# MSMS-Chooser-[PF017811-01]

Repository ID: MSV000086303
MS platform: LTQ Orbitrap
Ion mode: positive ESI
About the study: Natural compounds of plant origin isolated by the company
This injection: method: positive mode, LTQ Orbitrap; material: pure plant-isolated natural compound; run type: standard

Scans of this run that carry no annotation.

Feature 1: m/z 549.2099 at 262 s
{"peakList": [[549.208,1000],[403.149,415],[371.125,265],[108.889,66],[107.873,72],[93.870,63],[51.011,55]]}

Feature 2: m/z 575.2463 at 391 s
{"peakList": [[575.247,1000],[497.107,58],[417.244,114],[401.352,62],[280.023,61],[154.122,62],[117.031,248],[92.011,95],[85.901,61],[72.878,59]]}

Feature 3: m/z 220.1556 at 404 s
{"peakList": [[196.956,477],[192.962,158],[178.946,335],[168.962,250],[152.967,482],[150.951,705],[134.956,1000],[79.022,122],[72.938,65],[61.011,63]]}

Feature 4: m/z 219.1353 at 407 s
{"peakList": [[219.135,114],[196.956,611],[192.962,104],[178.946,445],[168.961,271],[152.967,561],[150.951,744],[134.956,1000],[133.959,317],[79.022,107]]}

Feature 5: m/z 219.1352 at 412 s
{"peakList": [[219.135,156],[196.956,646],[195.959,130],[178.946,299],[168.962,208],[152.966,410],[150.951,725],[134.956,1000],[133.959,343],[90.948,95]]}

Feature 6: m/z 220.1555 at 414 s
{"peakList": [[196.956,603],[192.962,142],[178.946,455],[168.961,223],[152.966,474],[150.951,717],[137.082,82],[134.956,1000],[79.022,103],[61.011,96]]}

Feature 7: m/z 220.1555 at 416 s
{"peakList": [[196.956,481],[192.962,94],[179.093,89],[178.946,412],[168.962,200],[152.966,425],[150.951,778],[134.956,1000],[79.022,81],[61.011,133]]}

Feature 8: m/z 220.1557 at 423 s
{"peakList": [[220.155,135],[196.956,590],[179.093,163],[178.946,398],[168.961,252],[152.967,493],[150.951,788],[137.082,122],[134.956,1000],[79.022,126]]}

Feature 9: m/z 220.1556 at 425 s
{"peakList": [[220.156,167],[196.956,724],[192.962,122],[179.093,200],[178.945,577],[168.962,315],[152.967,550],[150.951,878],[134.956,1000],[61.011,136]]}

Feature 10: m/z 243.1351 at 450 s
{"peakList": [[243.135,147],[220.119,351],[202.109,838],[179.093,113],[166.839,56],[161.082,1000],[134.072,62],[122.886,59],[120.055,122],[116.147,57]]}

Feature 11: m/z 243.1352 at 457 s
{"peakList": [[243.136,286],[225.261,69],[220.120,402],[202.109,1000],[179.093,122],[161.082,931],[120.056,119]]}

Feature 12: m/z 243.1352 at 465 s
{"peakList": [[243.136,178],[220.119,318],[217.038,60],[202.109,908],[179.093,85],[161.082,1000],[120.056,117],[118.859,47]]}

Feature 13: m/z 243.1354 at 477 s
{"peakList": [[243.135,238],[225.907,58],[220.119,392],[202.108,1000],[179.092,139],[161.082,988],[120.056,127],[117.980,55],[114.957,55],[92.004,105]]}

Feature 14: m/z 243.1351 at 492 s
{"peakList": [[243.136,231],[220.119,309],[203.116,57],[202.109,1000],[179.093,171],[161.082,958],[138.166,69],[120.056,94],[70.899,59]]}

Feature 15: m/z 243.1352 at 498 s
{"peakList": [[243.135,177],[220.120,389],[202.109,857],[179.093,105],[161.082,1000],[120.056,132],[111.943,42],[92.005,60],[65.098,44]]}
